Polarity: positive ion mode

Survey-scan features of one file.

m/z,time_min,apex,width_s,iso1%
313.275,7.74,1.2e5,3,15
282.222,7.79,1.3e5,2,-
552.402,7.81,7.8e4,3,24
339.290,7.83,7.1e4,3,21
198.185,7.84,7.9e4,87,-
307.264,7.85,2.1e5,3,16
559.130,7.88,1.1e5,3,43
139.987,7.92,1.1e5,24,-
494.363,7.98,6.3e5,4,19
516.344,7.98,2.0e5,4,19
520.378,8.02,2.0e5,3,22
333.280,8.02,1.2e5,2,19
542.357,8.02,6.8e4,3,24
406.329,8.03,1.4e5,5,21
338.342,8.03,1.0e5,4,19
675.542,8.04,9.3e4,13,33
697.526,8.14,2.4e5,3,33
782.565,8.15,1.8e6,3,39
804.549,8.15,7.3e5,3,36
808.582,8.15,7.1e5,3,33
725.554,8.15,5.4e5,3,28
830.566,8.15,5.3e5,3,38
780.551,8.15,3.5e5,3,35
828.550,8.15,2.5e5,3,41
723.539,8.15,2.0e5,3,36
778.534,8.15,2.0e5,3,34
768.581,8.15,1.7e5,3,33
756.550,8.15,1.1e5,4,31
754.536,8.15,1.0e5,3,32
752.521,8.15,9.9e4,3,28
766.561,8.15,8.9e4,3,38
854.567,8.15,7.0e4,3,38
782.851,8.15,6.7e4,3,11
196.171,8.22,2.2e5,86,11
391.287,8.59,6.9e4,4,23
413.266,8.60,5.4e5,4,19
338.342,8.76,1.7e5,3,18
553.391,9.56,1.0e5,4,27
536.166,9.80,1.3e5,3,43
124.088,10.52,3.8e5,6,-
144.984,10.58,1.8e6,2,3
103.956,10.58,1.1e6,2,1
615.141,10.58,4.0e5,2,50
493.312,10.58,7.9e4,3,22
537.339,10.58,7.1e4,2,23
610.183,10.59,1.4e6,2,52
638.215,10.59,8.4e4,2,49
725.553,10.59,8.6e5,1,31
850.551,10.59,6.2e5,1,36
876.569,10.59,2.9e5,2,37
798.541,10.59,2.0e5,1,30
848.540,10.59,1.7e5,1,34
824.551,10.59,1.1e5,1,-
782.565,10.60,3.0e6,2,41
808.581,10.60,1.6e6,1,36
780.550,10.60,9.1e5,2,38
806.564,10.60,4.5e5,2,35
832.578,10.60,4.1e5,1,37
768.578,10.60,2.4e5,2,27
754.536,10.60,1.9e5,2,34
804.553,10.60,1.2e5,2,43
782.850,10.60,1.0e5,1,-
766.570,10.60,9.2e4,2,-
810.596,10.60,1.2e6,2,31
214.918,10.60,3.1e5,2,-
834.592,10.60,1.4e5,2,27
772.592,10.60,1.4e5,2,-
794.594,10.60,1.2e5,3,29
836.611,10.60,8.5e4,3,34
760.586,10.61,5.6e6,2,35
786.600,10.61,2.6e6,2,36
758.567,10.61,2.0e6,2,35
703.572,10.61,1.1e6,2,35
746.594,10.61,4.2e5,2,37
732.555,10.61,3.8e5,2,36
399.768,10.61,3.8e5,2,43
478.330,10.61,2.3e5,2,23
371.265,10.61,2.2e5,2,41
760.863,10.61,2.0e5,2,-
412.776,10.61,1.8e5,2,45
398.762,10.61,1.6e5,2,29
744.576,10.61,1.4e5,2,-
504.344,10.61,1.4e5,2,24
724.519,10.61,1.0e5,2,-
814.632,10.61,9.1e4,2,38
750.535,10.61,7.5e4,2,48
774.606,10.61,7.0e4,2,-
139.987,10.62,2.5e5,4,5
137.987,10.62,9.1e4,4,-
128.951,10.66,2.1e5,38,3
125.987,10.69,2.5e5,16,-
158.962,10.69,8.9e4,14,-
97.992,10.70,7.3e4,14,-
130.967,10.71,3.0e5,14,-
154.990,10.93,7.4e4,30,7
113.964,10.94,4.4e5,37,3
214.919,11.00,9.5e5,1,4
84.960,11.00,8.3e5,1,-
232.930,11.00,9.8e4,1,-
298.044,11.00,7.4e4,1,-
141.960,11.01,3.3e5,42,-
214.919,11.50,9.3e5,1,4
84.960,11.50,8.7e5,1,1
344.879,11.50,1.8e5,2,-
232.930,11.50,9.6e4,1,-
